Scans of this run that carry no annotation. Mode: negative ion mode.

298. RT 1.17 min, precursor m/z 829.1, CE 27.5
323.1 [3906]; 324.2 [1065]; 503.0 [4331]; 504.1 [2311]; 587.0 [2280]; 588.0 [1262]; 604.8 [1210]; 665.0 [10000]; 666.1 [6396]; 708.2 [1110]; 749.0 [1534]; 749.9 [2046]; 767.0 [1681]; 768.0 [886]

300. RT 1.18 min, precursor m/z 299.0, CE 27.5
167.0 [10000]; 167.9 [152]

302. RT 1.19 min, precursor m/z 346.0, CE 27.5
210.9 [10000]

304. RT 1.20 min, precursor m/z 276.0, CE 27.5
101.0 [5122]; 114.0 [3003]; 142.9 [531]; 145.0 [444]; 156.0 [798]; 160.8 [7769]; 185.9 [10000]; 186.9 [441]; 214.1 [450]; 216.0 [1167]; 231.2 [359]; 233.2 [180]; 257.5 [382]; 258.1 [1379]

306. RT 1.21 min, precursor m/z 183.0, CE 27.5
138.9 [457]; 165.0 [10000]

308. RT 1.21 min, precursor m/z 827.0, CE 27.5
340.9 [1285]; 383.1 [763]; 442.9 [1144]; 485.1 [619]; 502.5 [612]; 503.1 [5044]; 545.1 [543]; 586.9 [1586]; 604.3 [154]; 604.9 [517]; 665.0 [10000]; 707.4 [1061]; 749.0 [3357]; 767.0 [1941]

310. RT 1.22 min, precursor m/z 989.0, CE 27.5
323.1 [3462]; 341.1 [541]; 502.9 [734]; 586.9 [1593]; 605.0 [1072]; 664.5 [442]; 665.1 [5166]; 707.4 [1479]; 748.7 [440]; 749.4 [872]; 766.9 [1147]; 767.6 [636]; 827.0 [10000]; 911.1 [1799]

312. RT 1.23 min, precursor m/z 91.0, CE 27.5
59.0 [909]; 70.9 [986]; 88.9 [613]; 91.0 [10000]

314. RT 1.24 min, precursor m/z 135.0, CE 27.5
91.0 [69]; 92.1 [349]; 134.9 [10000]

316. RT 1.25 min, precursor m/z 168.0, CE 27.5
81.0 [119]; 118.1 [104]; 123.9 [10000]; 147.9 [6641]; 151.1 [108]; 168.1 [249]

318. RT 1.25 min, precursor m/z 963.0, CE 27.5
502.9 [405]; 519.1 [260]; 545.4 [504]; 638.7 [719]; 665.0 [1959]; 707.5 [436]; 722.8 [172]; 749.2 [633]; 767.3 [1357]; 781.3 [177]; 801.3 [343]; 827.0 [10000]; 836.6 [392]; 913.9 [744]

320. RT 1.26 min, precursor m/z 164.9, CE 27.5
108.9 [233]; 120.4 [190]; 121.1 [464]; 136.9 [7549]; 138.1 [578]; 146.9 [190]; 148.9 [660]; 164.9 [10000]

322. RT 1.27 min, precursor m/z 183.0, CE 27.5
139.0 [463]; 164.9 [10000]; 165.9 [119]

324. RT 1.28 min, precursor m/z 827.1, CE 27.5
341.0 [1240]; 383.2 [3484]; 442.9 [1339]; 485.2 [4055]; 503.2 [5747]; 545.3 [3540]; 586.9 [2361]; 604.8 [2377]; 647.2 [1412]; 665.1 [10000]; 707.3 [798]; 749.1 [6592]; 766.8 [1520]; 809.2 [3047]

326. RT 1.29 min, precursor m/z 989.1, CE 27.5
383.2 [953]; 485.2 [8164]; 503.0 [256]; 586.9 [156]; 605.0 [2334]; 665.0 [6279]; 707.3 [1052]; 749.0 [2261]; 766.9 [793]; 827.0 [10000]; 869.3 [820]; 911.1 [2448]; 928.9 [754]; 971.2 [272]

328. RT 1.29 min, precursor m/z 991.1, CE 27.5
485.1 [3826]; 486.1 [3323]; 605.0 [1354]; 606.1 [2137]; 665.0 [4775]; 666.0 [7993]; 750.1 [2471]; 768.0 [1530]; 827.3 [3552]; 828.1 [10000]; 870.3 [1242]; 911.4 [1322]; 912.1 [4685]; 930.1 [1511]

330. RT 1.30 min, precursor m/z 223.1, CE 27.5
205.0 [2905]; 205.9 [10000]

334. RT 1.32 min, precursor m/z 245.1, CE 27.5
108.9 [232]; 109.9 [172]; 111.0 [206]; 159.1 [201]; 173.3 [158]; 184.1 [102]; 185.0 [1171]; 201.1 [235]; 203.1 [10000]; 204.1 [430]; 210.0 [132]; 226.1 [171]; 227.0 [278]; 228.1 [1235]

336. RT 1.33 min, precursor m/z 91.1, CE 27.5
59.0 [699]; 71.0 [1113]; 89.0 [466]; 90.9 [10000]

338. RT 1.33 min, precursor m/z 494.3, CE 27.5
161.0 [7798]; 221.1 [1384]; 242.9 [2898]; 341.1 [1956]; 396.2 [4238]; 417.2 [1412]; 434.3 [2839]; 450.2 [889]; 451.1 [1633]; 455.1 [10000]; 455.8 [1348]; 464.0 [6680]; 476.3 [4807]; 477.1 [1371]

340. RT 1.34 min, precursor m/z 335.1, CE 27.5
142.0 [144]; 154.0 [405]; 185.0 [10000]; 291.4 [110]; 292.2 [212]

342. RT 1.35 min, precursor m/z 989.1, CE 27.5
503.0 [2693]; 545.3 [2036]; 574.9 [695]; 605.1 [2915]; 647.1 [688]; 665.0 [10000]; 707.2 [1025]; 749.0 [3672]; 766.9 [1349]; 827.1 [9561]; 869.3 [649]; 911.1 [3379]; 929.0 [911]; 971.1 [883]

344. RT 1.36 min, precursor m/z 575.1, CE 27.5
221.1 [1527]; 227.1 [1671]; 409.0 [2578]; 429.2 [1289]; 435.0 [4263]; 435.9 [1611]; 487.3 [2004]; 494.2 [6113]; 511.2 [1448]; 530.2 [2659]; 531.2 [9355]; 536.1 [5474]; 545.2 [10000]; 556.8 [5571]

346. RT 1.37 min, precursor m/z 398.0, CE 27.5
153.0 [284]; 175.0 [330]; 176.2 [144]; 218.0 [10000]; 219.1 [1002]; 354.3 [110]; 379.2 [250]

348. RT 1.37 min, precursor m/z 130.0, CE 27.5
130.1 [10000]

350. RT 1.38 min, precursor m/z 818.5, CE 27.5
545.2 [250]; 617.3 [415]; 626.1 [372]; 656.1 [3186]; 677.3 [3013]; 698.1 [2194]; 707.1 [1566]; 737.3 [9609]; 738.5 [282]; 739.7 [378]; 758.3 [6948]; 779.2 [10000]; 779.9 [611]; 788.1 [5747]

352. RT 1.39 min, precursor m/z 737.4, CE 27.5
536.4 [316]; 545.1 [435]; 575.1 [958]; 596.3 [852]; 617.2 [1063]; 626.0 [844]; 656.2 [6724]; 657.3 [227]; 677.3 [5142]; 677.9 [329]; 698.1 [10000]; 698.8 [175]; 707.1 [6035]; 719.3 [363]

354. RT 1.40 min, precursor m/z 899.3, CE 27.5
485.3 [936]; 647.3 [663]; 698.2 [1049]; 737.2 [5210]; 758.4 [2098]; 779.3 [2043]; 788.3 [1410]; 818.2 [10000]; 819.0 [928]; 827.1 [681]; 839.3 [8760]; 860.2 [8770]; 860.9 [755]; 869.2 [4900]

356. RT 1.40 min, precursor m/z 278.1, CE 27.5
101.0 [694]; 116.0 [1307]; 158.0 [691]; 161.0 [982]; 188.0 [10000]; 200.1 [348]; 218.0 [1404]; 230.1 [4595]; 242.1 [133]; 260.0 [1398]

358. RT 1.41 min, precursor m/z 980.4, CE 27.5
647.2 [808]; 728.3 [926]; 809.3 [729]; 818.3 [5449]; 827.1 [701]; 839.3 [2468]; 860.2 [2332]; 869.3 [2009]; 899.3 [10000]; 920.3 [6230]; 920.9 [776]; 941.3 [6797]; 950.1 [1654]; 950.7 [1266]

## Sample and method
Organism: Rattus norvegicus
MS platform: Thermo Q Exactive Orbitrap
This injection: method: negative mode, reversed phase C18-PFP; material: brain tissue; chromatography: Reversed phase; ACE Excel 2 C18-PFP (100 x 2.1mm, 2um)
Title: Cocaine administration and withdrawal
